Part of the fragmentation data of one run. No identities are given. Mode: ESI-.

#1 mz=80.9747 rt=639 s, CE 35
|m/z|Relative intensity|
|---:|---:|
|55.0936|1000|
|68.4576|891|
|73.7559|857|

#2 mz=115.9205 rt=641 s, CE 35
|m/z|Relative intensity|
|---:|---:|
|70.3763|75|
|77.4599|74|
|99.9255|1000|
|110.7914|82|
|112.8667|81|
|115.9203|746|

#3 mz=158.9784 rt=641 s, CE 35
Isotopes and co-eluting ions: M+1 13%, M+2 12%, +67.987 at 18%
|m/z|Relative intensity|
|---:|---:|
|56.0426|73|
|63.9103|72|
|68.9953|116|
|86.0069|74|
|86.9936|103|
|102.9885|1000|
|130.9834|792|

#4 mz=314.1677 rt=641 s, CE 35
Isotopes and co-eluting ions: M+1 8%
|m/z|Relative intensity|
|---:|---:|
|59.0134|25|
|103.0309|7|
|117.9886|7|
|119.0498|16|
|150.0076|6|
|162.0835|7|
|171.9998|13|
|183.0114|22|
|184.0153|37|
|185.0078|374|
|185.0166|65|
|186.0109|243|
|187.0193|11|
|242.0745|10|
|269.2124|30|
|314.1666|1000|

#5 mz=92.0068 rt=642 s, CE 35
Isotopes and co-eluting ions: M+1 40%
|m/z|Relative intensity|
|---:|---:|
|50.8029|956|
|56.5906|1000|
|73.8626|982|
|80.7778|891|

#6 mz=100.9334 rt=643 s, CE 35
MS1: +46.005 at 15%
|m/z|Relative intensity|
|---:|---:|
|82.5586|827|
|84.1005|886|
|85.4278|979|
|94.1134|1000|

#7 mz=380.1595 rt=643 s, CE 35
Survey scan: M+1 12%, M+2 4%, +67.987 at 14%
|m/z|Relative intensity|
|---:|---:|
|183.0118|104|
|184.0150|51|
|311.1685|248|
|312.1718|1000|
|313.1620|55|

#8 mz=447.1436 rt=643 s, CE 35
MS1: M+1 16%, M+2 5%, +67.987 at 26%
|m/z|Relative intensity|
|---:|---:|
|183.0119|37|
|311.1685|1000|
|312.1721|74|
|379.1557|64|

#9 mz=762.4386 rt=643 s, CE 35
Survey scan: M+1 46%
|m/z|Relative intensity|
|---:|---:|
|70.0627|12|
|149.9875|12|
|183.0119|30|
|219.7618|11|
|253.2173|22|
|254.2217|14|
|255.2324|17|
|281.2484|11|
|311.1685|1000|
|312.1725|18|
|313.1509|10|
|328.0847|11|
|384.3506|11|
|450.3432|12|
|461.7388|10|
|517.8943|11|
|519.8990|11|

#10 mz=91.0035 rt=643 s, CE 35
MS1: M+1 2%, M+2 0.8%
|m/z|Relative intensity|
|---:|---:|
|50.5047|835|
|55.4785|759|
|61.4813|827|
|66.5249|675|
|73.2203|741|
|73.4816|777|
|74.7916|703|
|79.2820|1000|

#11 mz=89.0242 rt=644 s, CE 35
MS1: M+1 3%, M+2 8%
|m/z|Relative intensity|
|---:|---:|
|51.8895|134|
|70.1497|120|
|89.0242|1000|

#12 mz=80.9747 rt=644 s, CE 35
|m/z|Relative intensity|
|---:|---:|
|51.1007|733|
|52.0131|1000|
|56.6739|938|
|56.7137|792|
|57.2211|788|
|58.2553|821|
|58.3105|906|

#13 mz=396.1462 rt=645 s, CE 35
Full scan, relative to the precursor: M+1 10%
|m/z|Relative intensity|
|---:|---:|
|61.9881|90|
|90.0945|17|
|159.8000|18|
|183.0117|113|
|311.1687|1000|
|312.1717|117|
|396.1456|59|

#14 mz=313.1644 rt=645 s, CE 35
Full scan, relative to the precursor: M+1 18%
|m/z|Relative intensity|
|---:|---:|
|81.9529|8|
|119.0501|10|
|171.9998|12|
|183.0119|98|
|184.0151|126|
|185.0078|484|
|185.0166|69|
|186.0158|104|
|186.0245|19|
|199.0236|11|
|200.0311|9|
|241.0698|6|
|247.2065|7|
|313.1654|1000|

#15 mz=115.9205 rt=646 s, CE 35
|m/z|Relative intensity|
|---:|---:|
|53.9747|88|
|86.9244|73|
|99.9255|1000|
|115.9203|664|

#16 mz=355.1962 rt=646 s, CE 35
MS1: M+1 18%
|m/z|Relative intensity|
|---:|---:|
|65.9984|27|
|79.9569|40|
|81.9527|47|
|96.9599|279|
|98.9556|442|
|98.9638|93|
|142.0701|32|
|166.1834|29|
|174.8148|28|
|190.9932|39|
|204.9891|59|
|210.9987|87|
|231.0048|80|
|293.8435|35|
|355.1959|1000|

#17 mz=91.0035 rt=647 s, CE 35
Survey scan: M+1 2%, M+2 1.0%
|m/z|Relative intensity|
|---:|---:|
|54.8275|898|
|69.9189|803|
|80.3300|1000|
|87.7381|936|
|88.4926|918|

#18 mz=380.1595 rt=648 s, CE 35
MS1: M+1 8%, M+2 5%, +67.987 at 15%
|m/z|Relative intensity|
|---:|---:|
|183.0118|94|
|184.0155|31|
|184.0184|28|
|185.0226|22|
|250.0555|10|
|311.1685|262|
|312.1718|1000|
|313.1647|67|
|341.7622|10|

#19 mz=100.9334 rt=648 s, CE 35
|m/z|Relative intensity|
|---:|---:|
|61.0602|977|
|66.0772|1000|
|78.9983|941|
|80.0565|969|

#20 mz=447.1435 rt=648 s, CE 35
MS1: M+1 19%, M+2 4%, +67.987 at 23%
|m/z|Relative intensity|
|---:|---:|
|183.0116|32|
|184.0196|19|
|311.1685|1000|
|312.1722|63|
|379.1565|62|

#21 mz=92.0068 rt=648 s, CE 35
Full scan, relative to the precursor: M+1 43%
|m/z|Relative intensity|
|---:|---:|
|52.2296|898|
|52.8822|875|
|75.7926|870|
|79.6889|953|
|87.7034|911|
|89.0736|1000|

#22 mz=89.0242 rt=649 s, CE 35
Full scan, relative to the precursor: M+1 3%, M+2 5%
|m/z|Relative intensity|
|---:|---:|
|56.1952|159|
|67.0200|152|
|89.0242|1000|

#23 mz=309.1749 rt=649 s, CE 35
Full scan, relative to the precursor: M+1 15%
|m/z|Relative intensity|
|---:|---:|
|79.9569|53|
|96.9598|675|
|98.0135|25|
|100.0598|24|
|111.1155|23|
|198.8807|27|
|204.9891|248|
|209.8295|26|
|224.9956|85|
|228.0020|29|
|237.0546|23|
|268.9381|25|
|309.1741|1000|

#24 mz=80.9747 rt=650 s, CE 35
|m/z|Relative intensity|
|---:|---:|
|58.5189|804|
|63.3207|1000|
|72.6021|819|
|75.3824|740|

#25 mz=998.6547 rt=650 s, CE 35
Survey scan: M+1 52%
|m/z|Relative intensity|
|---:|---:|
|183.0119|29|
|184.0193|21|
|311.1685|1000|

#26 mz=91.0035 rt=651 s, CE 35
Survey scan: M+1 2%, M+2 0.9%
|m/z|Relative intensity|
|---:|---:|
|51.5645|819|
|58.5263|900|
|72.4192|1000|
|74.4208|815|
|74.6449|924|
|85.3854|805|

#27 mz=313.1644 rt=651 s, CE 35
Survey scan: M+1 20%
|m/z|Relative intensity|
|---:|---:|
|81.9528|10|
|119.0497|10|
|171.9998|6|
|183.0118|91|
|184.0148|117|
|185.0078|479|
|185.0165|67|
|186.0158|124|
|186.0245|21|
|199.0233|15|
|200.0311|7|
|241.0702|6|
|247.2057|6|
|313.1650|1000|

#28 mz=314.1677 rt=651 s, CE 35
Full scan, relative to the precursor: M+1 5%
|m/z|Relative intensity|
|---:|---:|
|68.9954|29|
|116.8790|20|
|157.1499|21|
|183.0113|23|
|184.0144|35|
|185.0080|258|
|185.0159|64|
|186.0100|176|
|187.0184|46|
|258.9113|21|
|314.1665|1000|

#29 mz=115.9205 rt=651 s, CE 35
|m/z|Relative intensity|
|---:|---:|
|56.0225|66|
|99.9255|1000|
|115.9204|569|

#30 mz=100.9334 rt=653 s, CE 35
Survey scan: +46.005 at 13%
|m/z|Relative intensity|
|---:|---:|
|55.1654|869|
|78.4656|1000|

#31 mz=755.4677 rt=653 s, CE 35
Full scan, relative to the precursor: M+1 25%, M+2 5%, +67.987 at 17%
|m/z|Relative intensity|
|---:|---:|
|78.9587|36|
|140.0113|32|
|196.0374|12|
|253.2171|1000|
|254.2205|566|
|267.8367|11|
|450.2624|13|
|451.2645|14|
|598.1115|10|
|686.4765|53|
|687.4797|415|
|755.4672|20|

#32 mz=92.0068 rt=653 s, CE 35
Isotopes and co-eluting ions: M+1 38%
|m/z|Relative intensity|
|---:|---:|
|54.6395|953|
|61.3826|997|
|79.2340|1000|
|81.2773|970|

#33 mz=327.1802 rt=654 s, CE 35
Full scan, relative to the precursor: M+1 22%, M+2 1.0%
|m/z|Relative intensity|
|---:|---:|
|102.0707|10|
|102.9482|28|
|119.0497|16|
|146.9384|18|
|171.9996|15|
|183.0120|127|
|184.0153|139|
|185.0078|532|
|186.0155|36|
|197.0275|17|
|198.0308|23|
|199.0071|15|
|199.0230|79|
|233.1970|12|
|242.9860|71|
|327.1815|1000|

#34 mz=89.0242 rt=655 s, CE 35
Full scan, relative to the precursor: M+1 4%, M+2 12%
|m/z|Relative intensity|
|---:|---:|
|50.0057|132|
|50.4392|114|
|54.6525|127|
|55.7449|132|
|60.1536|116|
|62.9582|150|
|85.5139|132|
|89.0242|1000|

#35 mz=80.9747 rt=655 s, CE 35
|m/z|Relative intensity|
|---:|---:|
|52.1334|873|
|75.7050|1000|

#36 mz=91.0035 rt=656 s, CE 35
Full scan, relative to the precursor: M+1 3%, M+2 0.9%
|m/z|Relative intensity|
|---:|---:|
|50.1890|1000|
|51.5624|770|
|53.6923|879|
|54.8366|785|
|58.5706|718|
|59.1244|827|
|74.2553|786|
|74.4688|865|
|78.9301|779|
|86.5077|887|
|88.1224|839|

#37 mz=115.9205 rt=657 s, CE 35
|m/z|Relative intensity|
|---:|---:|
|59.2515|67|
|59.7358|65|
|60.4336|50|
|72.3560|52|
|99.9255|1000|
|104.1555|62|
|115.9205|613|

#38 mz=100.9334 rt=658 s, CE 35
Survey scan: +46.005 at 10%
|m/z|Relative intensity|
|---:|---:|
|51.1008|1000|
|52.1956|822|
|55.6388|797|
|55.7408|831|
|64.2411|922|
|65.6749|813|
|72.1507|864|
|76.6598|963|
|77.2765|748|
|92.8795|751|

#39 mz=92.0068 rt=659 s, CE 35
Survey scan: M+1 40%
|m/z|Relative intensity|
|---:|---:|
|50.9633|750|
|51.0774|694|
|52.0851|1000|
|52.0906|792|
|58.1938|821|
|60.6459|740|
|81.6233|726|
|86.6006|854|

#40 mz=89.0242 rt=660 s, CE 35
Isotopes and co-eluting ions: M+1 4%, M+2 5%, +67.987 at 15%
|m/z|Relative intensity|
|---:|---:|
|53.8152|126|
|53.9894|122|
|57.4786|134|
|61.5399|140|
|77.2629|143|
|77.7962|144|
|89.0242|1000|

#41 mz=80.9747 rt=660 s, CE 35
|m/z|Relative intensity|
|---:|---:|
|50.3057|765|
|51.0389|845|
|59.6813|1000|

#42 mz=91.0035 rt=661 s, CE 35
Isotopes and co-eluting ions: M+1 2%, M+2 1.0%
|m/z|Relative intensity|
|---:|---:|
|55.9007|767|
|57.6231|1000|
|63.6435|733|
|69.7888|805|
|86.1951|825|
|87.6279|735|

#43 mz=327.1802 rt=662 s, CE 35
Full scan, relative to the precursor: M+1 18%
|m/z|Relative intensity|
|---:|---:|
|81.9528|6|
|119.0500|17|
|172.0001|21|
|183.0119|119|
|184.0154|155|
|185.0078|513|
|185.0166|85|
|186.0152|16|
|199.0234|12|
|227.0546|8|
|241.0694|9|
|242.9865|12|
|327.1812|1000|

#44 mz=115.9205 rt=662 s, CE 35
|m/z|Relative intensity|
|---:|---:|
|81.9326|50|
|83.9633|49|
|99.9255|1000|
|115.9204|604|

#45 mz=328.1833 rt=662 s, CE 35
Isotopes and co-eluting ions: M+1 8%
|m/z|Relative intensity|
|---:|---:|
|61.9878|6|
|74.0610|6|
|81.9528|12|
|94.0712|6|
|95.1340|6|
|119.0500|7|
|120.0532|8|
|172.0002|13|
|172.0084|6|
|173.0034|7|
|183.0119|28|
|184.0154|49|
|185.0079|356|
|185.0168|69|
|186.0109|221|
|200.0271|7|
|275.7160|7|
|328.1823|1000|

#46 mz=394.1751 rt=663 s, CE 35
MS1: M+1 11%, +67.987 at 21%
|m/z|Relative intensity|
|---:|---:|
|61.9879|18|
|149.9881|10|
|150.0060|15|
|183.0118|137|
|184.0152|63|
|325.1841|277|
|326.1874|1000|
|327.1775|74|

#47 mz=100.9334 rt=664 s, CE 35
|m/z|Relative intensity|
|---:|---:|
|67.1475|656|
|69.7924|1000|
|78.9850|777|
|95.1463|696|

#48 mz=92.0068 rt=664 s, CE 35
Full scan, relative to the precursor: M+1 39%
|m/z|Relative intensity|
|---:|---:|
|60.1332|804|
|63.2399|1000|
|81.0842|883|
|85.3134|804|

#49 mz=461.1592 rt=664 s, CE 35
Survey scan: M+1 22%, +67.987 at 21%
|m/z|Relative intensity|
|---:|---:|
|183.0120|38|
|325.1841|1000|
|326.1875|61|
|393.1705|66|

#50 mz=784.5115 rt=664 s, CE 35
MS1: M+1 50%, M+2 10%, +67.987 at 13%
|m/z|Relative intensity|
|---:|---:|
|78.9584|27|
|149.9882|28|
|152.8310|24|
|196.0376|31|
|208.1034|24|
|253.2176|155|
|255.2328|521|
|281.2484|1000|
|325.1837|60|
|410.0061|21|
|452.2779|35|
|576.5889|25|
|616.4219|23|
|699.7919|26|
|700.4449|24|
|716.5238|554|
|717.4701|32|
|784.5117|43|

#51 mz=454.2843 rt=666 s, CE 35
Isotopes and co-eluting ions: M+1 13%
|m/z|Relative intensity|
|---:|---:|
|78.9588|154|
|140.0113|27|
|152.9955|19|
|154.9997|20|
|183.0119|38|
|196.0378|111|
|197.0414|62|
|198.0425|37|
|214.0488|37|
|255.2328|689|
|256.2363|1000|
|257.2391|908|
|290.9865|60|
|310.9931|34|
|325.1843|432|
|325.2063|28|
|330.9989|29|
|454.2839|554|

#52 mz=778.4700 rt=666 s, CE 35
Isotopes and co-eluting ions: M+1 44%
|m/z|Relative intensity|
|---:|---:|
|183.0118|26|
|255.2332|10|
|325.1841|1000|
|326.1873|17|

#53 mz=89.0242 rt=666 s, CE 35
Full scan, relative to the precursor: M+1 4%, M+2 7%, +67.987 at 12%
|m/z|Relative intensity|
|---:|---:|
|80.0923|127|
|85.5459|130|
|89.0242|1000|

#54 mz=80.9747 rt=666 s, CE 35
|m/z|Relative intensity|
|---:|---:|
|55.7636|1000|
|60.3697|907|

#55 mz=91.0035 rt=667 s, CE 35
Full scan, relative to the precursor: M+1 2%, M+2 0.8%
|m/z|Relative intensity|
|---:|---:|
|56.1229|1000|
|56.8639|909|

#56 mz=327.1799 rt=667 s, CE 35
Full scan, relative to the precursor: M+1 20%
|m/z|Relative intensity|
|---:|---:|
|81.9528|5|
|119.0499|9|
|172.0001|10|
|183.0119|101|
|184.0151|121|
|185.0078|418|
|185.0165|71|
|186.0159|62|
|186.0243|9|
|199.0234|9|
|200.0310|12|
|241.0699|5|
|242.9860|7|
|327.1810|1000|

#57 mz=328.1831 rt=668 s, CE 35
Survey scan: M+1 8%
|m/z|Relative intensity|
|---:|---:|
|81.9528|8|
|91.9492|5|
|102.9331|10|
|105.9187|5|
|119.0496|6|
|141.9225|7|
|171.9997|11|
|183.0119|17|
|184.0155|37|
|185.0078|271|
|185.0168|44|
|186.0102|133|
|187.0188|23|
|199.0229|6|
|206.7819|5|
|263.0176|6|
|308.3151|6|
|328.1823|1000|

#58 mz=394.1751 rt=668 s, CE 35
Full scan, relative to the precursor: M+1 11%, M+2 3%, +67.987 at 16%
|m/z|Relative intensity|
|---:|---:|
|61.9880|15|
|183.0119|83|
|184.0140|32|
|185.0228|13|
|325.1841|271|
|326.1874|1000|
|327.1770|63|

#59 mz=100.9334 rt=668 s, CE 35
|m/z|Relative intensity|
|---:|---:|
|79.9658|951|
|91.7669|891|
|93.7615|916|
|98.4381|1000|

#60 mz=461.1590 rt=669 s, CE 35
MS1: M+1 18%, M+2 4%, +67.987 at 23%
|m/z|Relative intensity|
|---:|---:|
|183.0116|17|
|184.0192|12|
|325.1841|1000|
|326.1874|65|
|393.1718|65|

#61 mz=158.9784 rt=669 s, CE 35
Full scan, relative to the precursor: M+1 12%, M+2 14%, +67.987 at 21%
|m/z|Relative intensity|
|---:|---:|
|52.0145|73|
|68.0028|64|
|68.9953|126|
|86.9935|108|
|94.9714|79|
|102.9884|1000|
|130.9833|664|
|154.8435|58|

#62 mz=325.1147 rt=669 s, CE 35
|m/z|Relative intensity|
|---:|---:|
|79.9572|17|
|170.0042|21|
|183.0122|1000|
|184.0199|329|
|197.0278|33|
|198.0356|16|
|239.0749|15|

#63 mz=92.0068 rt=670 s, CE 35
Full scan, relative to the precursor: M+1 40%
|m/z|Relative intensity|
|---:|---:|
|58.9063|976|
|64.6308|1000|

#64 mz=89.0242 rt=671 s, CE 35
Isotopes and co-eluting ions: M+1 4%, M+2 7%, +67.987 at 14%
|m/z|Relative intensity|
|---:|---:|
|67.9156|119|
|79.9206|112|
|85.0742|103|
|89.0242|1000|

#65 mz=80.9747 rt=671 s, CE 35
|m/z|Relative intensity|
|---:|---:|
|51.9371|812|
|60.6361|1000|
|61.1589|838|
|63.4466|940|
|71.9285|833|
|77.4027|923|

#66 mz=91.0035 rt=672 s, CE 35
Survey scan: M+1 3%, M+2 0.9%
|m/z|Relative intensity|
|---:|---:|
|51.9029|838|
|55.2981|1000|
|58.4886|940|
|60.2085|887|
|76.8707|941|
|88.4848|886|

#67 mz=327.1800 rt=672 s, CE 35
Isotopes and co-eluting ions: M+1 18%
|m/z|Relative intensity|
|---:|---:|
|81.9528|6|
|119.0497|7|
|171.9996|9|
|183.0119|94|
|184.0148|108|
|185.0078|400|
|186.0156|148|
|186.0245|20|
|199.0230|14|
|227.0547|5|
|242.9859|14|
|327.1810|1000|

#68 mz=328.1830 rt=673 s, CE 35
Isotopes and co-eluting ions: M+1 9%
|m/z|Relative intensity|
|---:|---:|
|80.0673|14|
|102.9329|16|
|112.9849|14|
|180.9886|20|
|183.0114|21|
|184.0144|21|
|185.0076|234|
|186.0105|122|
|187.0179|49|
|191.9451|13|
|328.1823|1000|

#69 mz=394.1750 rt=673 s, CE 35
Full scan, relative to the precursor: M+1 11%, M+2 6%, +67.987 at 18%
|m/z|Relative intensity|
|---:|---:|
|108.1453|15|
|114.8634|14|
|183.0120|75|
|184.0152|24|
|184.0199|26|
|185.0229|25|
|190.9294|15|
|208.0560|19|
|237.7573|15|
|325.1843|312|
|326.1875|1000|
|327.1782|78|

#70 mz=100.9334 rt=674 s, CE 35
|m/z|Relative intensity|
|---:|---:|
|54.5667|953|
|56.0669|842|
|56.1440|911|
|56.4442|858|
|57.6156|975|
|61.1410|947|
|62.5881|852|
|65.0423|857|
|72.4872|1000|
|75.2007|933|
|77.2322|923|
|77.3912|870|
|86.3526|954|

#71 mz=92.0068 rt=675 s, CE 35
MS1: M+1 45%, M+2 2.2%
|m/z|Relative intensity|
|---:|---:|
|51.2459|898|
|74.6613|867|
|75.7209|1000|
|88.4407|979|

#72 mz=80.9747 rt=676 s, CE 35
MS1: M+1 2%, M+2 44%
|m/z|Relative intensity|
|---:|---:|
|50.0287|900|
|52.2490|904|
|56.4610|870|
|62.9011|1000|
|74.4659|777|

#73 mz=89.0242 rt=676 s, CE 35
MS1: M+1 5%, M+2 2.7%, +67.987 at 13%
|m/z|Relative intensity|
|---:|---:|
|58.0508|122|
|58.9428|122|
|62.9959|119|
|89.0241|1000|

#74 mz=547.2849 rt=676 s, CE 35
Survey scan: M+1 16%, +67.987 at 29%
|m/z|Relative intensity|
|---:|---:|
|61.0938|48|
|78.9587|51|
|94.1171|52|
|196.0376|102|
|238.2599|55|
|281.0567|48|
|281.2483|507|
|282.2518|1000|
|478.2943|148|
|479.2965|737|

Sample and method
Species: Vibrio cholerae
MS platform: Thermo Fusion Orbitrap
Method: rp neg
Strain: N16961 background
Material: bacterial cells
Genotype: wild type
This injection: sample source: Bacterial origin
Title: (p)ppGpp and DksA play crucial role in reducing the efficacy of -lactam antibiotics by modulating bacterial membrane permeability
